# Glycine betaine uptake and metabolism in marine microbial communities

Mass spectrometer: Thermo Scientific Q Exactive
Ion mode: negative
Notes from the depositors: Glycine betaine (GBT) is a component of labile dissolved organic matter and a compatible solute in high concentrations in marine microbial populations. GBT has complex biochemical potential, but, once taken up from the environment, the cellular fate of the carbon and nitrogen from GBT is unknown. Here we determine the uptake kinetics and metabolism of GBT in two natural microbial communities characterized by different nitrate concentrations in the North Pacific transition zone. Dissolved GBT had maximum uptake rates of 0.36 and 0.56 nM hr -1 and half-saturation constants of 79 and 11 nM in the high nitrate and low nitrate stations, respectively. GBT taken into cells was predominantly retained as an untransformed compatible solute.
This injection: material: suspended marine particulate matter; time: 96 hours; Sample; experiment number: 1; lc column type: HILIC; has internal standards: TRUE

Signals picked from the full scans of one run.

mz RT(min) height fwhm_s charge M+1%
162.066 11.73 2.4e5 18 - -
173.046 11.73 2.0e5 8 - -
114.019 11.73 1.9e5 16 - -
127.050 11.73 1.7e5 9 - -
134.981 11.73 1.2e5 56 - -
80.916 11.73 1.1e5 7 - -
161.045 11.75 2.3e5 8 - -
238.949 11.75 2.0e5 60 - -
80.011 11.75 1.0e5 7 - -
287.125 11.76 2.9e5 10 - -
214.933 11.78 1.4e5 17 - -
246.930 11.79 1.6e5 17 - -
206.952 11.84 1.4e5 14 - -
171.138 11.84 1.3e5 12 - -
61.017 11.86 4.1e5 10 - -
215.074 11.86 2.5e5 69 - -
60.974 11.86 1.8e5 25 - -
280.906 11.86 1.4e5 19 - -
146.024 11.87 1.5e5 13 - -
228.005 11.89 2.2e5 78 - -
141.001 11.89 9.7e4 10 - -
190.974 11.89 9.2e4 4 - -
341.109 11.90 4.6e5 13 - -
416.145 11.90 4.5e5 7 - -
375.131 11.90 2.3e5 11 - -
144.056 11.90 1.5e5 10 - -
375.119 11.90 1.3e5 15 - -
149.046 11.90 1.2e5 6 - -
107.024 11.90 1.2e5 6 - -
267.072 11.90 8.8e4 7 - -
389.126 11.92 3.0e5 6 - -
61.027 11.92 2.8e5 8 - -
346.872 11.92 1.1e5 8 - -
352.146 11.93 6.0e5 9 - -
346.056 11.93 4.2e5 12 - -
60.967 11.93 3.3e5 21 - -
205.159 11.93 2.7e5 96 - -
111.055 11.93 1.3e5 7 - -
139.032 11.95 1.3e5 7 - -
355.154 11.96 1.2e5 8 - -
112.998 11.96 1.0e5 6 - -
60.957 11.98 2.7e5 8 - -
63.999 11.98 1.4e5 21 - -
352.045 12.00 2.1e5 8 - -
61.010 12.00 1.8e5 33 - -
104.034 12.01 1.2e5 8 - -
95.979 12.03 1.0e5 10 - -
61.027 12.04 2.9e5 29 - -
74.024 12.04 2.6e5 8 - -
121.040 12.04 1.3e5 18 - -
88.003 12.06 1.4e5 12 - -
157.012 12.06 1.0e5 7 - -
85.028 12.06 9.3e4 9 - -
128.034 12.07 5.9e5 5 - -
80.916 12.07 9.1e4 8 - -
355.002 12.07 8.7e4 9 - -
339.025 12.11 3.0e5 13 - -
99.019 12.11 1.8e5 43 - -
125.899 12.11 1.4e5 26 - -
171.138 12.11 1.3e5 9 - -
339.037 12.12 2.4e5 12 - -
202.003 12.12 2.3e5 10 - -
60.978 12.12 2.0e5 28 - -
208.020 12.12 1.1e5 6 - -
112.998 12.14 1.1e5 6 - -
168.027 12.15 4.2e5 14 - -
118.040 12.17 4.2e5 8 - -
186.025 12.18 3.6e5 12 - -
60.957 12.18 3.2e5 51 - -
272.054 12.20 2.4e5 6 - -
226.018 12.20 2.1e5 15 - -
213.073 12.20 1.8e5 15 - -
238.949 12.21 8.8e4 6 - -
163.062 12.23 3.7e5 5 - -
108.019 12.23 1.4e5 20 - -
198.078 12.23 1.1e5 8 - -
160.051 12.24 1.3e5 10 - -
114.935 12.26 2.5e5 22 - -
61.998 12.27 1.9e5 7 - -
97.040 12.27 1.1e5 5 - -
171.138 12.29 1.0e5 12 - -
193.071 12.31 4.0e5 13 - -
214.081 12.31 2.0e5 41 - -
74.023 12.31 1.9e5 38 - -
172.010 12.31 1.7e5 7 - -
249.970 12.31 1.3e5 17 - -
61.027 12.32 3.2e5 22 - -
88.039 12.32 1.5e5 19 - -
60.973 12.34 1.5e5 8 - -
105.045 12.37 5.6e5 13 - -
148.051 12.37 4.4e5 15 - -
134.035 12.37 3.6e5 4 - -
133.051 12.37 3.0e5 21 - -
107.024 12.37 2.7e5 4 - -
95.024 12.37 2.0e5 38 - -
154.011 12.38 1.8e5 12 - -
60.974 12.38 1.8e5 8 - -
111.019 12.40 1.3e5 7 - -
60.957 12.41 2.2e5 10 - -
114.018 12.41 1.8e5 38 - -
214.933 12.43 1.3e5 25 - -
134.981 12.43 1.2e5 35 - -
146.071 12.45 1.9e5 13 - -
93.008 12.45 1.5e5 11 - -
185.083 12.45 1.3e5 15 - -
131.035 12.46 4.6e5 14 - -
157.051 12.46 3.6e5 14 - -
186.078 12.46 2.9e5 20 - -
73.028 12.46 2.7e5 43 - -
190.974 12.46 1.9e5 18 - -
112.998 12.46 1.2e5 29 - -
256.947 12.46 1.0e5 11 - -
77.053 12.48 3.2e5 11 - -
147.029 12.48 3.2e5 13 - -
167.997 12.48 1.5e5 8 - -
65.013 12.50 3.9e5 9 - -
107.024 12.50 2.4e5 15 - -
124.051 12.50 2.2e5 38 - -
147.067 12.50 2.2e5 19 - -
138.066 12.50 1.9e5 11 - -
177.077 12.50 1.6e5 22 - -
222.915 12.50 1.3e5 20 - -
120.037 12.50 1.3e5 8 - -
60.967 12.51 5.2e5 7 - -
92.024 12.51 4.3e5 14 - -
101.023 12.51 2.4e5 14 - -
130.040 12.53 6.1e5 10 - -
120.056 12.53 5.5e5 14 - -
118.040 12.53 4.9e5 18 - -
121.051 12.53 4.7e5 10 - -
122.035 12.53 3.3e5 20 - -
145.013 12.54 2.9e5 12 - -
206.952 12.54 1.6e5 20 - -
100.039 12.54 9.2e4 15 - -
272.924 12.56 1.3e5 15 - -
157.015 12.58 5.4e5 252 - -
210.059 12.58 2.1e5 43 - -
227.999 12.58 1.9e5 41 - -
188.954 12.58 1.4e5 16 - -
85.028 12.59 1.3e5 6 - -
116.933 12.59 1.2e5 8 - -
80.916 12.59 1.0e5 22 - -
60.979 12.61 2.2e5 26 - -
92.049 12.61 1.5e5 17 - -
84.008 12.63 1.8e5 137 - -
78.958 12.66 1.9e5 11 - -
244.059 12.66 1.5e5 13 - -
60.957 12.67 2.9e5 28 - -
171.138 12.67 1.4e5 17 - -
323.029 12.69 1.8e5 12 - -
115.039 12.69 1.7e5 31 - -
157.012 12.69 8.7e4 9 - -
352.146 12.74 4.5e5 13 - -
133.984 12.74 1.1e5 9 - -
68.013 12.75 4.7e5 9 - -
416.145 12.75 2.5e5 8 - -
375.131 12.75 1.9e5 14 - -
181.014 12.75 1.6e5 11 - -
182.058 12.75 1.3e5 16 - -
134.035 12.77 3.7e5 15 - -
120.056 12.77 3.2e5 6 - -
123.055 12.77 3.0e5 18 - -
228.003 12.77 2.1e5 27 - -
93.008 12.77 1.2e5 9 - -
85.028 12.77 9.9e4 5 - -
131.035 12.79 5.1e5 13 - -
122.035 12.79 3.8e5 19 - -
61.027 12.79 3.1e5 10 - -
90.009 12.79 1.9e5 13 - -
138.066 12.79 1.9e5 22 - -
88.003 12.79 1.4e5 31 - -
101.060 12.80 2.0e5 11 - -
375.119 12.80 1.4e5 13 - -
141.001 12.82 1.1e5 10 - -
130.040 12.83 4.3e5 11 - -
171.067 12.83 3.5e5 8 - -
147.067 12.83 2.8e5 13 - -
162.067 12.83 2.1e5 23 - -
202.073 12.83 2.1e5 10 - -
173.082 12.83 2.0e5 16 - -
146.035 12.83 1.5e5 10 - -
78.958 12.83 1.5e5 8 - -
61.027 12.85 3.1e5 8 - -
116.933 12.85 1.1e5 9 - -
103.003 12.87 4.5e5 15 - -
118.040 12.87 4.5e5 13 - -
157.051 12.87 3.4e5 16 - -
186.078 12.87 3.0e5 12 - -
119.024 12.87 1.5e5 9 - -
125.899 12.87 1.2e5 25 - -
210.078 12.87 8.9e4 15 - -
121.028 12.88 5.5e5 13 - -
265.910 12.88 1.5e5 9 - -
137.035 12.88 1.4e5 13 - -
149.046 12.91 2.2e5 14 - -
172.062 12.91 1.5e5 12 - -
160.051 12.91 1.1e5 14 - -
237.124 12.94 1.1e5 16 - -
65.013 12.96 6.1e5 12 - -
92.024 12.96 6.1e5 5 - -
